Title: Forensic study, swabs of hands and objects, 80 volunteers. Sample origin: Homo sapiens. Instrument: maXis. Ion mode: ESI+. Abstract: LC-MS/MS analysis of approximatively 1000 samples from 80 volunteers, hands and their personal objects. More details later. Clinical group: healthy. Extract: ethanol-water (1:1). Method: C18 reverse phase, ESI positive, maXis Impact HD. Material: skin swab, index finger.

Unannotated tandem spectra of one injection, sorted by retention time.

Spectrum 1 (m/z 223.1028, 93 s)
|Mass|norm. int.|
|-----|-----|
|89.0621|38|
|113.9623|17|
|120.0798|31|
|121.0926|20|
|135.8932|37|
|155.9689|22|
|159.0500|13|
|159.9689|49|
|166.0843|28|
|172.0485|16|
|176.0241|28|
|177.1080|36|
|178.1005|23|
|181.0093|33|
|181.0842|22|
|182.9857|34|
|194.9811|23|
|197.0629|42|
|197.9933|33|
|198.1360|33|
|205.0963|45|
|223.1008|100|

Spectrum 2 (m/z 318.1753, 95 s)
|Mass|norm. int.|
|-----|-----|
|114.0915|30|
|116.0876|23|
|144.0458|28|
|146.0602|43|
|150.0599|36|
|154.0875|35|
|180.1540|25|
|188.0711|88|
|189.0694|32|
|201.1267|30|
|205.0954|100|
|207.1021|28|
|232.0385|24|
|247.1572|26|
|249.0892|25|
|261.0479|30|
|275.0876|24|
|277.0396|27|
|281.0710|27|
|299.0807|29|
|300.1887|24|
|306.0585|27|

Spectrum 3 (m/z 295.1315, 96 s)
|Mass|norm. int.|
|-----|-----|
|101.0608|67|
|109.1023|59|
|115.0874|52|
|120.0860|100|
|132.0665|59|
|139.0885|73|
|150.0721|76|
|160.0616|70|
|166.0818|55|
|170.0255|52|
|181.0891|71|
|183.0961|77|
|184.0922|69|
|186.0989|76|
|201.1070|75|
|217.0776|51|
|218.1509|53|
|238.0821|61|
|241.0636|61|
|245.0273|53|
|255.0477|52|
|273.0045|57|

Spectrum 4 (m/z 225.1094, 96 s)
|Mass|norm. int.|
|-----|-----|
|95.0838|20|
|98.9714|21|
|101.0548|29|
|114.0914|100|
|119.0469|23|
|127.1131|32|
|147.0459|32|
|149.0219|31|
|151.0698|21|
|167.0756|21|
|167.1090|21|
|183.1252|34|
|183.9843|30|
|201.9847|29|
|203.1277|25|
|209.1525|26|
|213.8765|28|
|222.0970|22|
|225.1080|29|

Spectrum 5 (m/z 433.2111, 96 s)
|Mass|norm. int.|
|-----|-----|
|85.0962|23|
|133.9395|23|
|141.1639|26|
|149.0195|23|
|150.0624|25|
|167.0371|23|
|181.0490|30|
|188.0670|100|
|189.0748|24|
|205.0971|99|
|205.1357|23|
|206.0792|25|
|207.0849|22|
|212.0750|21|
|214.9419|28|
|228.1877|24|
|231.1672|22|
|235.0887|24|
|273.0800|25|
|301.2125|23|
|314.1341|28|
|411.2483|22|

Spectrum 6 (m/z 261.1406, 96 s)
|Mass|norm. int.|
|-----|-----|
|86.1007|24|
|104.0238|13|
|125.0929|13|
|131.0655|13|
|132.1002|72|
|143.1120|17|
|145.0544|20|
|149.0510|18|
|158.1134|15|
|167.0833|24|
|169.1324|20|
|192.9761|18|
|198.0403|20|
|198.1131|16|
|205.0417|16|
|213.1039|20|
|215.0351|18|
|235.1191|15|
|243.1421|18|
|243.2196|17|
|244.1161|25|
|261.1415|100|

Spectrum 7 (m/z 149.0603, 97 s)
|Mass|norm. int.|
|-----|-----|
|88.0126|78|
|88.9831|100|
|102.9682|93|
|104.0096|69|
|110.9770|85|
|114.0406|95|
|115.9763|25|
|124.9506|32|
|132.0059|81|
|132.8558|76|
|137.0307|93|

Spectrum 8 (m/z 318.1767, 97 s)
|Mass|norm. int.|
|-----|-----|
|114.0937|23|
|132.0756|27|
|137.0586|24|
|146.0589|31|
|157.0808|27|
|188.0660|96|
|189.0775|100|
|189.1212|26|
|201.0506|19|
|203.1107|18|
|205.1015|80|
|206.0961|21|
|215.8492|27|
|232.0445|31|
|236.1047|23|
|252.0881|20|
|259.0437|20|
|271.0569|19|
|280.0620|19|
|299.0359|20|
|300.1473|21|
|316.2693|18|

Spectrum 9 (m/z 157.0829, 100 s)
|Mass|norm. int.|
|-----|-----|
|95.0525|38|
|110.0869|42|
|111.0841|35|
|114.0961|38|
|128.9804|29|
|131.0362|44|
|140.9778|23|
|141.9519|20|
|157.0841|100|

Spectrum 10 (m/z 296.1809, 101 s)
|Mass|norm. int.|
|-----|-----|
|113.1340|31|
|114.0988|32|
|115.0940|26|
|120.0827|81|
|154.9724|31|
|159.0274|23|
|166.0881|20|
|183.0556|22|
|183.0952|100|
|184.1006|24|
|191.1087|25|
|200.9185|23|
|224.1552|24|
|233.0332|22|
|233.0605|25|
|235.0525|19|
|237.0561|40|
|257.2451|23|
|273.8794|27|
|275.0782|20|
|275.2666|27|
|286.0289|21|

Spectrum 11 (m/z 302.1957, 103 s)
|Mass|norm. int.|
|-----|-----|
|87.0419|46|
|102.0948|100|
|114.0520|59|
|116.0670|97|
|124.1234|39|
|125.0753|37|
|137.0589|78|
|165.0930|43|
|175.1494|49|
|191.0263|39|
|199.1809|40|
|214.0804|77|
|217.0633|44|
|227.1803|37|
|233.0666|48|
|245.0839|44|
|247.0795|50|
|261.0388|40|
|263.0629|43|
|263.1080|51|
|283.1917|45|
|302.1995|77|

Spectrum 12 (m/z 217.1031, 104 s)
|Mass|norm. int.|
|-----|-----|
|105.0445|70|
|111.0444|76|
|124.9933|82|
|125.0978|74|
|137.0894|49|
|144.0768|62|
|145.0836|73|
|146.1751|46|
|147.9881|64|
|153.0903|70|
|170.9839|58|
|176.9777|47|
|183.1016|54|
|184.0120|100|
|190.9635|77|
|193.0017|81|
|198.0495|53|
|201.1134|59|
|207.0656|54|
|211.0551|77|
|211.2024|51|
|213.0873|55|

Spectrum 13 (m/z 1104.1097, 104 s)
|Mass|norm. int.|
|-----|-----|
|129.0912|15|
|132.1355|17|
|181.0844|21|
|183.0973|100|
|185.0732|16|
|371.0473|25|
|405.2331|17|
|424.1529|17|
|466.0427|28|
|501.0957|19|
|513.4122|21|
|520.3268|22|
|528.5941|17|
|560.5436|27|
|651.1824|15|
|722.4744|17|
|878.0203|21|
|943.9923|40|
|944.0892|15|
|945.0272|17|
|1006.9767|15|
|1026.6522|18|

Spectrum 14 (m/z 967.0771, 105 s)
|Mass|norm. int.|
|-----|-----|
|136.0069|40|
|238.9486|31|
|248.9457|49|
|304.9892|36|
|321.9315|46|
|427.2616|31|
|586.0828|33|
|587.5660|39|
|606.7976|37|
|645.6443|38|
|663.0654|48|
|679.0132|29|
|680.8481|30|
|713.1802|52|
|720.5731|33|
|724.3989|35|
|729.4799|36|
|790.0102|51|
|921.7512|29|
|922.0146|100|
|923.0186|53|
|924.0279|34|

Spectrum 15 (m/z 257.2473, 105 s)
|Mass|norm. int.|
|-----|-----|
|89.0622|60|
|90.9101|40|
|93.0741|44|
|106.0799|39|
|114.0898|52|
|118.0841|52|
|133.9744|40|
|145.0405|48|
|157.0758|42|
|160.9890|43|
|188.0299|40|
|198.0466|36|
|221.0946|50|
|233.0396|50|
|234.0597|62|
|235.0742|49|
|238.1166|42|
|239.1482|43|
|240.1394|40|
|241.1515|38|
|254.9978|42|
|257.2437|100|

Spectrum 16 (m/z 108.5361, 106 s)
|Mass|norm. int.|
|-----|-----|
|80.0676|54|
|87.0029|40|
|96.0078|50|
|98.5114|100|

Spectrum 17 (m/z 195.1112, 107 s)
|Mass|norm. int.|
|-----|-----|
|133.0851|46|
|135.0415|36|
|136.0718|100|
|137.0773|60|
|161.0541|65|
|163.1142|98|
|167.8964|51|
|171.9647|44|
|173.0352|58|
|182.0830|71|
|183.0849|54|

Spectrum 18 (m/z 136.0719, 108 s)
|Mass|norm. int.|
|-----|-----|
|82.8737|16|
|82.9877|12|
|96.0798|14|
|97.9890|17|
|106.0386|10|
|107.0769|12|
|116.1519|16|
|117.0749|11|
|125.0417|17|
|131.9728|7|
|136.0723|100|

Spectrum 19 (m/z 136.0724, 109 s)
|Mass|norm. int.|
|-----|-----|
|100.0203|43|
|136.0728|100|

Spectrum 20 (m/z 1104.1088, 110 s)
|Mass|norm. int.|
|-----|-----|
|96.8979|22|
|172.1809|22|
|178.9153|19|
|181.0836|18|
|183.0604|23|
|183.1016|100|
|184.1053|36|
|185.0977|22|
|257.0898|22|
|301.1535|22|
|396.7326|22|
|487.3234|20|
|566.9269|17|
|590.0236|18|
|804.1087|14|
|808.0085|15|
|847.1212|20|
|877.2036|15|
|905.1235|17|
|937.6580|15|
|944.0153|16|
|1002.8633|15|

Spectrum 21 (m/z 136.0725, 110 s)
|Mass|norm. int.|
|-----|-----|
|94.0640|43|
|124.9549|29|
|136.0694|100|

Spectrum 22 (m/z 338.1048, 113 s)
|Mass|norm. int.|
|-----|-----|
|148.9952|52|
|168.0998|67|
|176.1529|60|
|179.0112|72|
|182.0883|53|
|199.0852|59|
|202.9152|46|
|207.0105|57|
|221.0614|66|
|225.0665|100|
|226.1204|47|
|251.0476|60|
|258.1301|69|
|265.1072|52|
|265.1558|59|
|269.1327|54|
|269.9943|57|
|276.1998|61|
|291.0970|64|
|291.1207|68|
|311.1920|52|
|333.1468|59|

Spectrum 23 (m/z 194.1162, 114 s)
|Mass|norm. int.|
|-----|-----|
|130.9746|53|
|132.0483|61|
|134.0454|46|
|135.0392|96|
|136.0717|100|
|138.9597|97|
|143.9958|75|
|154.0876|62|
|167.9943|21|
|169.9478|96|
|169.9711|74|
|170.9704|60|
|172.0325|85|
|175.0256|75|
|175.0966|79|
|177.0565|88|
|184.0410|96|
|194.1194|75|

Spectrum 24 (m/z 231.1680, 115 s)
|Mass|norm. int.|
|-----|-----|
|101.0629|45|
|106.0510|94|
|122.0700|42|
|123.0846|55|
|124.9863|37|
|141.0602|51|
|144.9922|100|
|158.9972|49|
|162.0017|55|
|166.1085|82|
|168.1077|75|
|180.0128|52|
|186.1235|87|
|187.1228|74|
|191.0206|51|
|195.0696|56|
|195.1335|99|
|197.1073|63|
|200.0345|86|
|201.7956|25|
|214.1151|52|
|214.9916|58|

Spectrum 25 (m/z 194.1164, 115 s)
|Mass|norm. int.|
|-----|-----|
|82.0290|33|
|89.0545|29|
|105.0748|34|
|117.0922|46|
|121.0224|30|
|123.0184|25|
|124.0502|40|
|132.0095|32|
|133.0782|35|
|133.0989|35|
|135.0462|34|
|136.0719|55|
|139.0370|24|
|151.9508|24|
|152.0586|22|
|154.0506|39|
|165.0622|30|
|170.0463|35|
|175.0835|18|
|175.1782|15|
|185.1268|34|
|194.1152|100|

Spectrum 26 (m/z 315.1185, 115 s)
|Mass|norm. int.|
|-----|-----|
|138.1618|20|
|149.0590|100|
|153.0579|17|
|157.0979|21|
|167.0732|30|
|169.0885|25|
|174.0618|21|
|184.1894|27|
|209.1096|24|
|217.1363|23|
|218.0659|26|
|218.1129|12|
|236.0164|31|
|236.1202|24|
|237.0589|18|
|256.1699|20|
|271.1816|23|
|273.0606|23|
|274.0765|28|
|285.0713|15|
|300.9299|19|
|313.1909|18|

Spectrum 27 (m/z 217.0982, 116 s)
|Mass|norm. int.|
|-----|-----|
|95.0906|31|
|114.0873|33|
|116.0726|24|
|133.0896|14|
|144.0805|53|
|150.9843|22|
|154.9920|18|
|155.0687|30|
|155.1059|25|
|157.0280|23|
|157.0853|26|
|158.1160|26|
|170.0851|23|
|183.0954|31|
|191.1386|37|
|193.0010|22|
|198.9618|32|
|199.0996|27|
|200.0006|19|
|200.1272|25|
|212.9559|26|
|217.1021|100|

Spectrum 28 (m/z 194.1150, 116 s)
|Mass|norm. int.|
|-----|-----|
|115.1152|13|
|128.9846|54|
|129.0659|23|
|130.9586|40|
|132.8329|31|
|133.0185|42|
|133.0873|41|
|135.0391|50|
|136.0744|100|
|148.9734|51|
|151.1138|36|
|151.9457|35|
|153.0480|34|
|159.0372|38|
|159.0748|31|
|163.0430|45|
|170.9651|27|
|174.0774|62|
|177.1136|29|
|194.1149|69|

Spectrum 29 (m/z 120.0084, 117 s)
|Mass|norm. int.|
|-----|-----|
|84.9715|67|
|93.0393|100|
|96.9900|65|
|102.9642|84|
|102.9783|76|

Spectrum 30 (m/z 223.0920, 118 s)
|Mass|norm. int.|
|-----|-----|
|99.0426|47|
|99.0585|13|
|104.0522|56|
|107.0831|10|
|109.9886|24|
|137.0982|40|
|142.9670|42|
|178.1240|32|
|179.0564|49|
|179.1229|43|
|182.9530|39|
|184.9022|40|
|185.0158|35|
|191.0837|14|
|200.9914|35|
|201.0760|46|
|213.0865|41|
|216.9751|24|
|218.0745|38|
|223.0932|100|

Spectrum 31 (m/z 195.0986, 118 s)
|Mass|norm. int.|
|-----|-----|
|81.0775|86|
|84.9550|75|
|89.0563|20|
|99.0407|22|
|107.9075|72|
|123.0757|51|
|128.9892|57|
|135.0471|65|
|136.0756|100|
|154.9697|53|
|157.0703|27|
|164.0446|95|
|175.1176|63|
|177.0088|56|
|184.0383|88|
|190.0628|67|

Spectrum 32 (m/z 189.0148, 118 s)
|Mass|norm. int.|
|-----|-----|
|84.9587|100|
|93.0681|32|
|98.9536|38|
|108.1079|55|
|114.1255|62|
|121.9645|42|
|124.9707|58|
|126.8667|15|
|129.0524|49|
|146.0641|32|
|150.8670|9|
|166.9780|38|
|167.0227|50|
|168.0225|28|
|171.0999|45|
|172.0011|34|
|179.0564|53|

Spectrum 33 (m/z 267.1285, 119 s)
|Mass|norm. int.|
|-----|-----|
|115.0683|30|
|127.0751|21|
|139.0347|24|
|151.1456|18|
|153.9569|31|
|167.0372|18|
|176.0291|30|
|199.0629|23|
|204.0298|29|
|206.1564|21|
|207.0078|26|
|207.0908|22|
|209.1096|24|
|210.1256|18|
|224.9295|20|
|228.1309|26|
|233.1938|31|
|248.1772|22|
|249.1490|24|
|251.1707|31|
|265.1334|18|
|267.1275|100|

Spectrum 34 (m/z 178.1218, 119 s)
|Mass|norm. int.|
|-----|-----|
|113.9643|25|
|119.0449|37|
|127.0393|36|
|132.0734|14|
|136.0715|47|
|141.9659|37|
|142.0962|52|
|150.0138|63|
|152.9743|39|
|155.0837|25|
|156.1028|39|
|159.9635|34|
|162.0092|39|
|162.0902|50|
|178.1251|100|

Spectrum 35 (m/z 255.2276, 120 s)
|Mass|norm. int.|
|-----|-----|
|94.0738|72|
|109.1045|44|
|133.0920|62|
|135.0877|49|
|136.0692|35|
|139.1027|46|
|147.0726|44|
|167.1092|43|
|173.1503|37|
|177.1094|90|
|185.9337|63|
|191.1855|46|
|195.0974|46|
|195.2001|51|
|198.9900|39|
|202.9749|57|
|218.0923|49|
|225.1114|62|
|234.1115|65|
|237.0774|39|
|239.1460|100|
|245.0773|52|

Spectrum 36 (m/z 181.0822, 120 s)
|Mass|norm. int.|
|-----|-----|
|95.0519|36|
|95.9747|45|
|97.9729|66|
|111.9697|35|
|112.8634|46|
|125.0507|30|
|129.0321|40|
|131.9697|41|
|135.0299|32|
|136.0714|35|
|136.0946|34|
|141.9614|86|
|145.0780|38|
|152.0830|41|
|154.9871|48|
|159.9708|100|
|163.0685|35|
|165.0622|32|
|165.1209|40|
|170.0722|33|
|171.1055|48|
|176.9824|36|

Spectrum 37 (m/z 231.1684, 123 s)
|Mass|norm. int.|
|-----|-----|
|86.0986|22|
|93.0682|26|
|97.0645|20|
|117.0300|23|
|119.0883|27|
|128.9645|19|
|142.0963|21|
|142.1200|31|
|147.1474|19|
|163.0280|19|
|164.0118|29|
|166.1086|33|
|170.1061|29|
|179.1019|26|
|185.1648|21|
|197.0069|19|
|200.1162|26|
|214.1415|24|
|215.1754|22|
|229.0688|19|
|229.1530|23|
|231.1710|100|

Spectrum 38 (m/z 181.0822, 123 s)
|Mass|norm. int.|
|-----|-----|
|102.9804|29|
|105.0646|39|
|107.0874|41|
|113.9612|29|
|114.9831|38|
|115.9872|41|
|125.0686|35|
|139.1286|42|
|139.9692|48|
|141.1004|43|
|141.9536|62|
|145.0187|34|
|147.0510|47|
|155.0788|44|
|159.9684|41|
|161.0593|45|
|161.8196|29|
|162.0599|59|
|163.0230|31|
|165.0470|41|
|165.0975|100|
|181.0825|91|

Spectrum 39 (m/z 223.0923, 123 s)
|Mass|norm. int.|
|-----|-----|
|84.9478|45|
|95.1256|37|
|97.9880|41|
|98.9736|27|
|99.0863|37|
|119.0450|36|
|136.9332|45|
|141.9606|35|
|147.1088|40|
|150.0577|44|
|159.9613|42|
|163.0636|27|
|163.1042|36|
|174.0803|39|
|177.0276|32|
|181.0305|29|
|182.9560|31|
|185.8335|43|
|187.0795|25|
|199.1107|29|
|207.1453|46|
|223.0925|100|

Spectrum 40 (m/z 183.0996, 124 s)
|Mass|norm. int.|
|-----|-----|
|85.0688|22|
|86.9121|17|
|97.9645|29|
|123.0766|44|
|137.0681|18|
|139.0735|18|
|141.9549|31|
|142.1341|18|
|147.0461|18|
|153.0358|22|
|155.0317|24|
|156.0675|18|
|159.9693|50|
|160.0065|25|
|161.9991|23|
|163.0001|22|
|165.0873|71|
|168.0450|20|
|170.0256|19|
|177.9799|18|
|181.0385|18|
|183.0968|100|

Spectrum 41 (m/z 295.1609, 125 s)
|Mass|norm. int.|
|-----|-----|
|86.0949|73|
|119.0471|57|
|120.0826|53|
|123.1111|50|
|131.0474|73|
|136.0709|53|
|137.0448|59|
|137.0891|66|
|143.1075|57|
|164.0932|53|
|165.0491|74|
|170.0982|68|
|182.0794|93|
|182.2065|54|
|183.0931|50|
|195.1058|56|
|259.1183|62|
|260.0607|68|
|277.0035|66|
|278.1085|81|
|280.1289|62|
|295.1653|100|

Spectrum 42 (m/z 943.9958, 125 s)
|Mass|norm. int.|
|-----|-----|
|199.0658|45|
|252.0757|36|
|315.0794|29|
|385.0335|31|
|431.9992|34|
|454.2130|30|
|463.4787|37|
|480.4808|30|
|481.6667|34|
|504.6115|33|
|587.0493|30|
|601.1001|35|
|649.0823|30|
|652.9980|37|
|696.2605|29|
|701.0315|39|
|729.6555|36|
|732.0416|29|
|739.0396|40|
|823.9951|33|
|833.1964|31|
|943.9931|100|

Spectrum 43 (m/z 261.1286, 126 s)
|Mass|norm. int.|
|-----|-----|
|104.0501|6|
|109.1023|6|
|140.1525|7|
|142.1221|6|
|146.0592|6|
|153.0897|7|
|166.0980|8|
|167.0678|10|
|170.0565|7|
|172.0532|6|
|188.0714|10|
|200.0933|7|
|210.0446|6|
|216.1325|6|
|217.0482|6|
|224.1279|6|
|224.2708|6|
|242.1356|6|
|244.0945|7|
|250.0500|9|
|251.0979|6|
|261.1292|100|

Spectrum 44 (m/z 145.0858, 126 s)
|Mass|norm. int.|
|-----|-----|
|84.9623|39|
|85.9989|33|
|98.1031|25|
|102.9742|32|
|122.0237|68|
|125.9793|41|
|126.9495|48|
|145.0838|100|

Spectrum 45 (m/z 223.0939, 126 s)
|Mass|norm. int.|
|-----|-----|
|94.0718|17|
|116.0726|11|
|119.0447|12|
|128.0224|16|
|131.0859|9|
|149.0995|16|
|161.1044|14|
|163.0404|15|
|163.0760|11|
|165.0850|13|
|168.0379|19|
|177.9833|13|
|179.1069|11|
|183.0928|11|
|195.0444|16|
|198.9529|11|
|204.0948|19|
|205.0947|18|
|210.0619|16|
|212.0401|15|
|221.0908|11|
|223.0907|100|

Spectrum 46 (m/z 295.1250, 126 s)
|Mass|norm. int.|
|-----|-----|
|81.0668|43|
|119.0491|44|
|120.0776|100|
|121.0398|38|
|125.0995|36|
|136.0770|62|
|146.1817|33|
|166.0596|37|
|166.0846|72|
|171.1288|36|
|174.1534|37|
|183.0767|34|
|183.1036|34|
|199.1637|42|
|214.0771|47|
|226.0277|34|
|237.1382|39|
|247.1064|43|
|247.2415|51|
|248.1033|38|
|275.1666|38|
|279.1266|39|

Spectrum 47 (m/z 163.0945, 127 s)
|Mass|norm. int.|
|-----|-----|
|84.9752|27|
|89.0581|26|
|90.0646|24|
|99.9647|21|
|110.0783|24|
|111.9823|20|
|117.0577|39|
|121.9710|24|
|124.9973|21|
|126.0529|31|
|129.9685|28|
|131.0047|31|
|139.9870|39|
|142.0154|28|
|142.0391|31|
|144.1149|24|
|145.0853|100|
|149.0122|27|
|151.1332|23|
|152.0266|29|
|154.0776|37|
|156.0711|29|

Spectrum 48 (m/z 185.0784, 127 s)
|Mass|norm. int.|
|-----|-----|
|84.9586|25|
|93.0507|17|
|94.0756|17|
|97.9929|14|
|116.9695|13|
|117.9843|16|
|123.0765|25|
|125.9837|10|
|134.0314|19|
|135.0529|22|
|141.0883|19|
|143.9943|20|
|144.0982|20|
|144.9872|13|
|153.0503|11|
|162.0013|10|
|163.1165|17|
|166.0877|25|
|167.1092|44|
|171.1001|10|
|174.0772|21|
|185.0789|100|

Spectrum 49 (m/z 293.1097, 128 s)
|Mass|norm. int.|
|-----|-----|
|103.9508|35|
|120.0853|32|
|123.0491|39|
|136.0750|100|
|141.0859|32|
|153.0601|38|
|163.0150|31|
|165.0524|89|
|166.0842|59|
|166.1287|42|
|182.0772|55|
|204.9733|31|
|228.0734|30|
|230.0863|34|
|235.0580|68|
|247.0488|42|
|247.1116|60|
|248.1155|35|
|249.1154|30|
|264.0691|33|
|265.0617|49|
|277.1254|62|

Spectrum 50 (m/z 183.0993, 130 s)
|Mass|norm. int.|
|-----|-----|
|85.0668|29|
|97.0644|28|
|97.9685|55|
|105.0735|30|
|107.0276|35|
|110.0095|30|
|113.9604|25|
|125.0555|50|
|125.9861|24|
|137.0959|57|
|141.0223|27|
|141.9594|50|
|149.0171|28|
|151.0429|27|
|155.0712|29|
|159.9672|40|
|160.0541|28|
|164.9753|28|
|165.0574|28|
|165.0860|30|
|171.0977|28|
|183.0988|100|

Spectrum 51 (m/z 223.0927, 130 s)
|Mass|norm. int.|
|-----|-----|
|84.0432|19|
|85.0614|21|
|85.0834|20|
|87.9324|21|
|95.0906|18|
|104.0563|15|
|129.1030|19|
|163.1217|18|
|167.0628|21|
|167.0808|21|
|172.0507|16|
|174.0774|25|
|179.0857|22|
|182.0829|18|
|182.9800|17|
|187.0330|17|
|201.0647|21|
|201.1239|23|
|205.0845|18|
|205.1243|21|
|207.0821|17|
|223.0912|100|

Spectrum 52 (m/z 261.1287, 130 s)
|Mass|norm. int.|
|-----|-----|
|99.0446|41|
|111.9802|31|
|112.1128|35|
|126.9899|41|
|133.1126|42|
|140.1132|37|
|145.9560|41|
|149.0972|34|
|166.0879|31|
|170.0616|41|
|183.1252|37|
|188.0748|68|
|189.0693|41|
|190.1752|36|
|191.1029|33|
|191.1222|41|
|196.0953|39|
|205.0133|35|
|207.1393|34|
|209.1123|34|
|242.1234|37|
|261.1274|100|

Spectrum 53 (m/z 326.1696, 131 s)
|Mass|norm. int.|
|-----|-----|
|89.0612|35|
|107.0811|28|
|115.0860|34|
|135.1131|26|
|168.0509|26|
|177.0300|28|
|177.1093|30|
|191.0480|31|
|195.0985|29|
|212.0814|26|
|225.0963|28|
|245.1176|25|
|265.1480|29|
|276.1668|25|
|280.1572|41|
|281.1717|30|
|287.6950|29|
|301.0780|29|
|304.0794|27|
|312.1045|39|
|313.2082|27|
|326.1685|100|

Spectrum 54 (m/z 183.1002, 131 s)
|Mass|norm. int.|
|-----|-----|
|97.9683|33|
|99.0446|21|
|107.0893|20|
|110.0741|22|
|116.9717|21|
|122.0721|24|
|123.0840|23|
|127.0758|34|
|141.9586|21|
|149.0316|23|
|151.0209|23|
|151.0644|22|
|152.0781|22|
|154.0875|26|
|159.9695|40|
|164.0217|22|
|165.0595|21|
|165.0904|39|
|167.0114|22|
|167.1064|42|
|171.0535|23|
|183.0988|100|

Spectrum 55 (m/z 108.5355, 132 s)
|Mass|norm. int.|
|-----|-----|
|87.0028|100|
|97.0194|91|
|98.0107|21|
|106.0305|72|

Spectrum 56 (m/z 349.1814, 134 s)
|Mass|norm. int.|
|-----|-----|
|115.0789|20|
|141.0601|28|
|144.1031|21|
|154.0530|20|
|154.1147|21|
|162.0370|20|
|173.0901|18|
|176.1398|19|
|181.0464|22|
|185.0766|33|
|186.0827|22|
|187.0738|19|
|242.0523|19|
|256.1252|26|
|257.0391|19|
|260.1206|23|
|314.0180|20|
|329.6548|22|
|347.1736|19|
|347.2070|23|
|347.3885|22|
|349.1791|100|

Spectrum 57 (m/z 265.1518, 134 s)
|Mass|norm. int.|
|-----|-----|
|98.0619|24|
|111.1215|24|
|113.0578|31|
|115.0789|26|
|116.0684|22|
|118.0816|23|
|120.0809|100|
|150.0989|27|
|152.1051|27|
|159.1149|23|
|165.0800|24|
|166.1545|26|
|167.0448|30|
|167.0911|23|
|183.1441|25|
|200.1750|24|
|207.0993|24|
|210.0506|24|
|223.9912|22|
|241.0390|23|
|245.1830|22|
|265.1514|72|

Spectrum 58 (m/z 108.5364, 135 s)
|Mass|norm. int.|
|-----|-----|
|89.8440|13|
|95.3525|35|
|97.5154|27|
|98.0166|12|
|98.5126|100|
|98.9240|6|

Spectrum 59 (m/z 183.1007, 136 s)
|Mass|norm. int.|
|-----|-----|
|93.0730|25|
|109.1051|19|
|113.9626|18|
|116.9783|17|
|119.0770|15|
|121.1099|15|
|123.0449|20|
|123.0794|30|
|124.0879|16|
|125.0598|29|
|130.0186|15|
|132.0278|14|
|137.0953|32|
|139.0770|14|
|143.9927|16|
|147.0730|16|
|150.0479|18|
|155.1085|15|
|159.0447|15|
|159.9674|22|
|165.0896|43|
|183.0997|100|

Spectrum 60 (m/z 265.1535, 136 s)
|Mass|norm. int.|
|-----|-----|
|107.0442|32|
|118.0817|31|
|120.0821|100|
|120.1035|39|
|123.9308|31|
|125.0908|26|
|133.0806|28|
|156.0731|34|
|163.0762|32|
|176.1188|30|
|179.0035|26|
|179.1205|31|
|203.1081|32|
|205.0904|24|
|215.0791|30|
|219.1466|33|
|223.0849|25|
|225.0757|39|
|227.0843|31|
|230.1320|32|
|235.2353|24|
|238.9820|30|

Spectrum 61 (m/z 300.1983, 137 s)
|Mass|norm. int.|
|-----|-----|
|86.1024|22|
|107.0402|25|
|120.0470|21|
|120.0753|22|
|133.0891|47|
|137.0580|27|
|141.0533|20|
|153.0950|21|
|166.0984|22|
|170.1192|19|
|177.1096|20|
|178.9983|21|
|211.8902|25|
|218.0780|24|
|239.1483|25|
|251.0104|19|
|256.1703|20|
|257.1416|25|
|257.2404|22|
|259.0578|25|
|283.1764|100|
|284.1827|27|

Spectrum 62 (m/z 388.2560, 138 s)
|Mass|norm. int.|
|-----|-----|
|89.0602|29|
|97.0646|25|
|133.0853|37|
|149.0237|48|
|167.0400|34|
|175.1022|35|
|190.1208|24|
|193.1340|34|
|193.9581|24|
|199.0015|23|
|202.1490|26|
|212.0841|29|
|244.0735|35|
|294.1493|27|
|323.0549|31|
|324.0954|30|
|332.1541|32|
|371.2264|100|
|371.2651|31|
|372.2088|34|
|372.2404|23|
|373.2480|25|

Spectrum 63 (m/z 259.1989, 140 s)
|Mass|norm. int.|
|-----|-----|
|95.0596|11|
|123.0832|11|
|129.1021|9|
|131.0450|10|
|138.0636|11|
|139.0838|10|
|140.9255|11|
|146.0617|10|
|151.0649|9|
|156.1364|100|
|157.1448|10|
|169.1246|10|
|170.9729|10|
|183.0968|18|
|196.0647|10|
|223.1352|9|
|224.0418|9|
|228.0947|11|
|235.0435|20|
|242.8880|12|
|243.1979|10|
|250.1319|10|
